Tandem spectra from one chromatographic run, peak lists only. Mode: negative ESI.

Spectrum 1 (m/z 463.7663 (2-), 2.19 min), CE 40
99.743=0.350
117.058=0.359
218.443=0.732
267.234=1.000
281.190=0.329
283.803=0.499
340.843=0.387
525.642=0.388
593.921=0.353

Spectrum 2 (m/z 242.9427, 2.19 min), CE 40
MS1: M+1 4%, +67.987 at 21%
68.995=0.116
74.969=0.048
84.999=0.040
112.985=0.171
116.928=0.048
118.965=0.188
122.893=0.096
146.960=0.616
171.151=0.046
174.955=1.000

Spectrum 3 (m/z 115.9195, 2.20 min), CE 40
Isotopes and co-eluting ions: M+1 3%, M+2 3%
73.028=0.014
99.925=1.000
100.925=0.015
115.920=0.837

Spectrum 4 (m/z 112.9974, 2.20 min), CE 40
68.995=1.000

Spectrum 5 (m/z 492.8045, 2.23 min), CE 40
57.603=0.406
96.350=0.423
199.701=0.434
216.593=0.432
223.467=1.000
238.459=0.411
268.850=0.728
300.959=0.435
313.572=0.420
356.831=0.676

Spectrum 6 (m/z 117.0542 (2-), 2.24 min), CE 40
99.925=1.000
100.925=0.102
219.262=0.049

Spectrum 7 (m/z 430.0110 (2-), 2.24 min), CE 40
62.041=0.083
78.958=1.000
95.673=0.085
172.790=0.080
219.285=0.170
219.312=0.421
271.750=0.085
451.381=0.074
577.517=0.097

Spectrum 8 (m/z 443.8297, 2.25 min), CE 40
97.999=0.792
125.873=0.833
133.158=0.765
272.324=1.000
276.027=0.801
307.858=0.874

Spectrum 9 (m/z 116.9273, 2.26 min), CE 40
99.925=0.182
100.925=0.015
116.928=1.000

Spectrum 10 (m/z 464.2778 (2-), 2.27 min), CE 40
91.359=0.224
115.833=0.193
135.451=0.193
218.395=0.171
218.439=0.392
224.792=0.280
243.266=0.180
262.368=0.215
267.232=1.000
283.801=0.522
404.194=0.218
464.281=0.316
725.884=0.221
838.020=0.288

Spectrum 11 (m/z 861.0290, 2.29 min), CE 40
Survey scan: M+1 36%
95.377=0.564
105.551=0.512
214.306=0.602
224.782=0.675
224.804=1.000
729.437=0.658

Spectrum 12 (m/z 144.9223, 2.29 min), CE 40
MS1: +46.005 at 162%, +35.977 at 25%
80.994=0.042
99.925=0.133
100.933=0.108
101.060=0.057
115.919=1.000
116.919=0.052
116.928=0.034

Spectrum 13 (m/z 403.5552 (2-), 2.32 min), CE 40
58.786=0.133
67.685=0.125
78.958=1.000
91.794=0.124
105.500=0.129
134.046=0.243
189.126=0.149
220.075=0.625
220.102=0.260
230.103=0.131
253.978=0.118
267.233=0.931
403.557=0.141
654.454=0.130

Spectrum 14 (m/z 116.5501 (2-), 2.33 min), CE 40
99.925=1.000
221.613=0.035

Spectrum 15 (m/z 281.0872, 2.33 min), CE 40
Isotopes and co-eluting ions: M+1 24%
103.919=0.331
115.920=0.167
122.894=0.101
130.888=0.144
134.894=0.102
164.930=0.196
174.878=0.143
218.206=1.000
218.867=0.157
222.820=0.098
262.997=0.103
277.863=0.100

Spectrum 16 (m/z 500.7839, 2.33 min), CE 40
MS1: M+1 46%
64.765=0.186
76.856=0.177
80.939=0.197
100.824=0.166
147.971=0.166
218.615=0.676
218.642=1.000
303.457=0.190

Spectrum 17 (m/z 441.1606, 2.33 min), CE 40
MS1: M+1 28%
120.137=0.583
208.836=0.635
224.749=0.741
224.789=0.979
224.810=1.000

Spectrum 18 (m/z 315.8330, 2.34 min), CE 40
50.032=0.432
87.032=0.433
99.924=0.739
109.944=0.389
112.984=0.470
122.099=0.414
219.845=1.000
219.994=0.647
220.041=0.483
224.785=0.438
224.807=0.875

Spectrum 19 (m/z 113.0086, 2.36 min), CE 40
68.995=1.000

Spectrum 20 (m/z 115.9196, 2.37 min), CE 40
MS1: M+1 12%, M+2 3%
73.028=0.016
99.925=1.000
100.925=0.011
115.920=0.940

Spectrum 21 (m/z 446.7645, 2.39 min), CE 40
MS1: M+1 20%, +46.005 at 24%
58.465=0.160
86.768=0.181
106.213=0.164
146.562=0.165
218.503=0.726
218.530=1.000
263.274=0.177
303.435=0.220

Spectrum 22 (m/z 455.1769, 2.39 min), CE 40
60.342=0.514
70.835=0.646
107.659=0.560
145.397=0.598
218.507=0.978
218.635=0.689
224.790=1.000
224.812=0.961
256.390=0.483
269.596=0.588
272.568=0.681
328.314=0.647

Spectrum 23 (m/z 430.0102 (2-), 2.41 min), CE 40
78.958=1.000
79.726=0.074
96.286=0.081
98.014=0.088
99.925=0.080
125.185=0.073
143.300=0.073
168.731=0.078
219.068=0.582
249.089=0.077
273.620=0.075
524.349=0.084
739.588=0.099
784.922=0.087

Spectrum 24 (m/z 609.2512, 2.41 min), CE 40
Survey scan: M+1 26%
128.034=1.000
151.942=0.192
217.751=0.182
224.794=0.302
482.527=0.223
609.256=0.719

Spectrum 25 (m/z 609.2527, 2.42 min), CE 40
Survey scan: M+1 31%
71.021=0.183
128.034=1.000
216.232=0.167
232.935=0.152
313.240=0.159
516.616=0.175
582.375=0.170
609.256=0.354

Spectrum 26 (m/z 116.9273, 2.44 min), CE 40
99.925=0.178
100.925=0.014
116.928=1.000

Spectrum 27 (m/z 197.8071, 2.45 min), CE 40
61.987=0.052
87.924=0.070
103.919=0.517
103.975=0.050
112.984=0.043
114.950=0.053
122.893=0.282
123.901=0.130
141.911=0.119
142.945=0.061
160.841=0.343
162.838=1.000
169.907=0.100
197.807=0.870

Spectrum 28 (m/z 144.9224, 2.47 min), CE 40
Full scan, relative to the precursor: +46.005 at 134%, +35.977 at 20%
99.924=0.085
100.932=0.100
115.919=1.000
116.919=0.049

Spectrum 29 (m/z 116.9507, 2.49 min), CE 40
99.925=1.000
100.925=0.092
116.953=0.066

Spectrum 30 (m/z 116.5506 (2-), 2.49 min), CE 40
99.925=1.000
221.164=0.041

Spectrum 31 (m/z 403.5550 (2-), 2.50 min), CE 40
63.844=0.119
72.663=0.132
78.958=0.898
134.046=0.381
135.025=0.144
152.995=0.159
219.241=0.549
219.269=0.588
227.506=0.142
234.937=0.141
267.233=1.000
468.118=0.153
548.541=0.156
592.150=0.155

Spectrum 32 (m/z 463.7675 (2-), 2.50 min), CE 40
106.267=0.448
113.432=0.410
152.627=0.461
218.413=0.460
218.445=0.550
218.464=0.794
224.795=0.749
267.233=1.000
283.802=0.620
438.038=0.567
868.929=0.477

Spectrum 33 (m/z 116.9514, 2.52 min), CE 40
99.925=1.000
100.925=0.101
116.953=0.075

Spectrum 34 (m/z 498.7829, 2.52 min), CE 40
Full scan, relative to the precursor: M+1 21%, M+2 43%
68.007=0.540
136.081=0.559
218.175=0.642
218.212=0.841
218.224=0.814
224.804=1.000
226.060=0.577
322.026=0.600

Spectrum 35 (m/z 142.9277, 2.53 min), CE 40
75.007=1.000
102.112=0.287
113.925=0.718

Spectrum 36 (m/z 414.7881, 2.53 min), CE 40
60.033=0.229
146.882=0.211
165.874=0.204
219.012=1.000
219.039=0.575
258.824=0.368
274.818=0.317
302.811=0.275
331.207=0.242
346.802=0.279

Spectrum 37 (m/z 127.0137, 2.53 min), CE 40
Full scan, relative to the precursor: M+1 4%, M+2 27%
85.029=0.059
86.024=0.135
99.007=0.062
112.001=0.040
127.014=1.000

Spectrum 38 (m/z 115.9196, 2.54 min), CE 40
73.028=0.019
99.904=0.012
99.925=1.000
100.925=0.012
115.920=0.932

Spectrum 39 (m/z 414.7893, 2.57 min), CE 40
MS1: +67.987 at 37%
57.988=0.112
67.063=0.112
78.958=0.097
115.926=0.117
159.994=0.112
218.198=0.201
218.223=1.000
258.821=0.246
262.221=0.117
325.675=0.112
346.803=0.188

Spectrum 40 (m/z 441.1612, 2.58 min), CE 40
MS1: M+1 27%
55.321=0.614
58.146=0.603
70.171=0.574
70.800=0.570
102.965=0.629
151.550=0.628
187.643=0.600
218.609=1.000
218.656=0.741
224.798=0.849
345.534=0.688

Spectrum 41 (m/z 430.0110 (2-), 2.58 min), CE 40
63.121=0.094
77.730=0.102
78.958=1.000
107.210=0.103
124.720=0.099
169.750=0.111
219.064=0.503
219.091=0.308

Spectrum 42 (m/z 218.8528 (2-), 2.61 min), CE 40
99.924=1.000
103.919=0.406
127.869=0.375
128.869=0.438
129.866=0.886
154.946=0.427
161.856=0.586
172.957=0.332
174.863=0.598
184.876=0.351
189.850=0.865
201.834=0.396
222.022=0.336
411.858=0.367

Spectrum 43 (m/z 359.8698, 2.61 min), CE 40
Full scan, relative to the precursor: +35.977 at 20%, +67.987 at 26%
57.167=0.177
70.564=0.185
73.697=0.176
95.261=0.169
118.705=0.164
120.144=0.220
219.686=0.363
219.713=1.000
233.878=0.207
291.883=0.210

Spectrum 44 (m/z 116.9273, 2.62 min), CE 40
73.028=0.013
99.925=0.170
100.925=0.013
116.928=1.000

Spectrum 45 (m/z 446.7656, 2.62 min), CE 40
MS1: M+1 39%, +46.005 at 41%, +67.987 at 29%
93.905=0.123
99.002=0.124
219.029=1.000
261.104=0.115

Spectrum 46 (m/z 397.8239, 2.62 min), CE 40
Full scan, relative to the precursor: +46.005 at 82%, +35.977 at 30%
68.059=0.481
99.924=0.705
161.097=0.445
219.004=1.000
224.806=0.607
261.849=0.718

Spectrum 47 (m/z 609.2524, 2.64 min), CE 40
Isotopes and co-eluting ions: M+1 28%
102.054=0.230
128.034=0.592
128.099=0.200
155.053=0.188
220.134=0.488
220.160=1.000
286.794=0.209
389.687=0.193
553.236=0.265
609.257=0.350

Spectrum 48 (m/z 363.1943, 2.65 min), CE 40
99.924=0.549
115.920=0.266
128.928=0.125
158.939=0.146
173.925=0.167
202.928=0.246
219.215=1.000
227.201=0.485
344.865=0.332

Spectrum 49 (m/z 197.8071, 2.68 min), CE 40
61.987=0.048
87.924=0.048
98.955=0.042
103.919=0.586
114.950=0.060
122.893=0.247
123.901=0.144
141.911=0.127
142.945=0.069
160.841=0.392
162.838=1.000
169.907=0.077
170.940=0.040
197.807=0.864

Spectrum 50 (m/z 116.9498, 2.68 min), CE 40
73.028=0.107
99.925=1.000
100.925=0.096
116.948=0.091

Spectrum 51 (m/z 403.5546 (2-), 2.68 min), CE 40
78.958=1.000
86.268=0.116
88.032=0.123
99.082=0.122
134.046=0.219
146.343=0.135
152.995=0.162
158.924=0.116
221.553=0.298
221.578=0.237
222.035=0.117
267.233=0.729
728.169=0.167

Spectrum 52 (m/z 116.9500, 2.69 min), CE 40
73.028=0.093
99.925=1.000
100.925=0.095
116.951=0.068

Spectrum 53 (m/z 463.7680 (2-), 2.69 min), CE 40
66.116=0.379
154.176=0.401
179.731=0.390
218.449=0.539
218.465=0.543
224.796=1.000
224.818=0.561
267.232=0.829
283.802=0.590
469.506=0.477

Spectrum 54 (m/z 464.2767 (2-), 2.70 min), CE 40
116.085=0.135
123.388=0.148
194.126=0.160
197.991=0.160
219.953=1.000
267.233=0.664
276.257=0.156
283.800=0.257
301.234=0.142
464.281=0.307
736.373=0.175

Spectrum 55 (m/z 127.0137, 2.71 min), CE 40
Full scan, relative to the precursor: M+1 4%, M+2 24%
83.094=0.037
86.023=0.100
90.056=0.036
99.007=0.065
100.039=0.100
118.045=0.048
127.013=1.000

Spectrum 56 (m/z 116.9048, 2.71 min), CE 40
73.028=0.073
99.925=1.000
100.925=0.074

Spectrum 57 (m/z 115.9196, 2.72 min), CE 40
73.028=0.048
99.905=0.012
99.925=1.000
100.925=0.012
115.920=0.977

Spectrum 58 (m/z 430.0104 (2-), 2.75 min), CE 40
78.958=1.000
93.584=0.080
144.328=0.081
216.126=0.084
220.584=0.468
228.997=0.077
296.045=0.091
455.986=0.071
589.530=0.099
702.950=0.089

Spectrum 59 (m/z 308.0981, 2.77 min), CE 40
87.008=0.220
87.924=0.362
103.919=0.790
161.870=0.152
173.870=0.236
175.849=0.218
181.897=0.181
183.913=0.230
193.861=0.331
195.876=0.191
217.862=0.165
243.879=0.540
249.811=0.224
261.891=1.000

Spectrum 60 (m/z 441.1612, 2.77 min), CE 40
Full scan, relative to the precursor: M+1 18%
57.081=0.479
63.111=0.608
63.384=0.540
70.361=0.545
199.399=0.562
218.617=0.721
218.661=0.585
224.800=1.000
247.668=0.574
281.350=0.572

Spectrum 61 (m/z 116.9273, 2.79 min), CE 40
73.028=0.006
99.925=0.174
100.925=0.015
116.928=1.000

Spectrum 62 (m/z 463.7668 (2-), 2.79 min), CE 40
92.566=0.139
177.605=0.150
206.511=0.156
219.709=1.000
252.499=0.165
267.234=0.450
283.801=0.249
288.971=0.158
301.071=0.140
681.314=0.167
692.418=0.166

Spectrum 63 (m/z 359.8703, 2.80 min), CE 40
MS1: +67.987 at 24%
51.076=0.250
109.383=0.264
217.313=0.283
221.814=1.000

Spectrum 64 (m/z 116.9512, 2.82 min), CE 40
73.028=0.031
99.925=1.000
100.925=0.094
116.954=0.057

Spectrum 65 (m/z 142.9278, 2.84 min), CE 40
75.008=1.000
113.925=0.259
137.827=0.170

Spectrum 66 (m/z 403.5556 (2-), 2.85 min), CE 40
78.958=1.000
134.046=0.287
152.995=0.182
190.506=0.117
209.601=0.127
220.280=0.440
220.306=0.281
267.233=0.860
566.673=0.136
701.538=0.161

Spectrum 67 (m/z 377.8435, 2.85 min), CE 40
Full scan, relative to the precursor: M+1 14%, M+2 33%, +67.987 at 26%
99.866=0.522
99.925=1.000
141.071=0.487
145.957=0.610
172.863=0.582
182.113=0.624
278.240=0.518

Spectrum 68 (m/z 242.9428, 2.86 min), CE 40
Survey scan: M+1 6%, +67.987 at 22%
58.955=0.049
118.965=0.183
146.960=0.597
174.955=1.000

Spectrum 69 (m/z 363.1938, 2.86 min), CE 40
53.014=0.127
99.924=1.000
115.919=0.289
116.927=0.161
141.887=0.144
144.922=0.159
158.938=0.155
202.927=0.355
220.177=0.811
227.201=0.750
316.871=0.187
344.865=0.199

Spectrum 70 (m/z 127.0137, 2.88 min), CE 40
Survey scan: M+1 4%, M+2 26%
56.950=0.046
85.028=0.055
86.023=0.107
99.008=0.044
100.039=0.046
103.887=0.038
127.013=1.000

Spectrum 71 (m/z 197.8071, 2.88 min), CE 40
87.924=0.063
103.919=0.495
108.913=0.034
108.934=0.046
114.950=0.048
122.893=0.274
123.901=0.142
141.911=0.157
142.946=0.065
160.841=0.385
162.838=1.000
169.906=0.109
170.940=0.034
197.807=0.722

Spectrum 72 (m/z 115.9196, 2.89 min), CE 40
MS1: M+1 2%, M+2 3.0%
73.028=0.020
99.925=0.985
100.925=0.014
115.920=1.000

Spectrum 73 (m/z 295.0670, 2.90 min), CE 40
108.914=0.300
134.168=0.225
169.971=0.217
177.901=0.206
220.134=0.526
220.162=0.794
250.841=0.415
282.832=1.000
283.834=0.234

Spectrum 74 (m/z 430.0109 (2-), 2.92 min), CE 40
60.673=0.097
78.958=1.000
135.089=0.090
159.739=0.091
202.205=0.100
221.214=0.106
221.264=0.295
221.290=0.232
279.903=0.094
435.027=0.101

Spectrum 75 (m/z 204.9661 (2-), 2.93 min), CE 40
75.008=0.029
85.929=0.041
101.924=0.060
122.893=0.041
125.872=1.000
126.880=0.029
130.942=0.042
130.965=0.027
157.862=0.621
158.960=0.045
160.841=0.442
161.849=0.400
176.971=0.043
221.798=0.048

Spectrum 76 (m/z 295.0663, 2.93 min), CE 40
54.000=0.204
158.979=0.270
210.138=0.258
220.252=1.000
250.842=0.289
282.831=0.752
283.830=0.210

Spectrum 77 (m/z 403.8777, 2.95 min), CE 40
78.958=1.000
134.046=0.239
162.034=0.110
221.783=0.326
267.233=0.887
279.717=0.110

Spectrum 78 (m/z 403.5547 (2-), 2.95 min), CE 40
65.142=0.129
66.527=0.126
78.958=1.000
134.046=0.332
204.008=0.144
220.948=0.656
221.808=0.135
267.233=0.886
270.622=0.148
308.764=0.121

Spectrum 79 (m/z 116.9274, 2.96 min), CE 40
99.925=0.172
100.925=0.017
116.928=1.000

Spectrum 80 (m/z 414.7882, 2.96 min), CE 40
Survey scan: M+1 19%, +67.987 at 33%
168.155=0.169
220.127=0.385
220.154=1.000
258.822=0.381
302.811=0.197

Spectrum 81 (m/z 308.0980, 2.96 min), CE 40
87.007=0.261
87.924=0.396
103.919=0.723
175.848=0.252
181.896=0.210
183.913=0.297
189.866=0.159
193.859=0.219
217.859=0.217
224.808=0.182
243.880=0.623
249.810=0.238
261.890=1.000
263.866=0.188

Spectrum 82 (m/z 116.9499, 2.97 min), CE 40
99.925=1.000
100.925=0.097
116.952=0.074

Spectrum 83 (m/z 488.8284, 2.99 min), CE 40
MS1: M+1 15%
80.106=0.223
146.938=0.370
221.172=1.000
352.854=0.491

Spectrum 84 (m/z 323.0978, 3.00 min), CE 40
102.931=0.479
123.004=0.511
146.960=0.856
159.872=0.578
174.955=1.000
219.887=0.505
224.788=0.783
224.810=0.839

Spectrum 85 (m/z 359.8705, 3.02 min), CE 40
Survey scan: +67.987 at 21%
73.923=0.652
97.061=0.489
98.003=0.553
152.075=0.582
164.935=0.578
222.068=0.547
275.856=1.000

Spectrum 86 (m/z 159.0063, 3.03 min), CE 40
68.994=0.048
70.998=0.064
75.008=0.025
86.992=0.136
97.065=0.065
99.008=0.022
99.924=0.032
102.987=0.369
103.988=0.023
114.988=0.077
127.869=0.059
130.982=1.000
131.984=0.037
141.867=0.040

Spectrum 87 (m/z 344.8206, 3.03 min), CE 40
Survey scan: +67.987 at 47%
94.916=0.504
99.924=0.356
221.135=1.000
221.161=0.454
318.194=0.327

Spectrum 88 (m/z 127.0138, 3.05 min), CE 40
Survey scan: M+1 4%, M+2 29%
71.012=0.075
82.988=0.042
83.013=0.040
85.028=0.048
86.023=0.130
92.957=0.035
99.008=0.048
100.039=0.052
127.014=1.000

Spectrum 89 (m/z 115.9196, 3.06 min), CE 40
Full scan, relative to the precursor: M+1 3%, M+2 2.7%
73.028=0.018
99.925=1.000
100.925=0.018
115.920=0.997

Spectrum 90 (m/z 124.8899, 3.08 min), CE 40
55.029=0.248
81.034=0.234
124.891=1.000

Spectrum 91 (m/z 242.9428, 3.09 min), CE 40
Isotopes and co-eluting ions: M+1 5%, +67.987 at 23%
61.024=0.059
118.965=0.128
139.085=0.057
146.960=0.678
174.955=1.000
223.026=0.190

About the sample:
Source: Edwardsiella tarda
Mass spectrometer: Agilent 6470A
Preparation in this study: Cells grown in M9 with or without Arg for 5 h, quenched in cold methanol, extracted with methanol, dried, redissolved in 80% methanol; Vanquish UHPLC with C18 column, Orbitrap MS, Compound Discoverer.
Strain: ATCC 15947
Medium: M9 minimal medium
Treatment: exogenous L-arginine
Time: 5 h
Material: Bacterial cells
Project: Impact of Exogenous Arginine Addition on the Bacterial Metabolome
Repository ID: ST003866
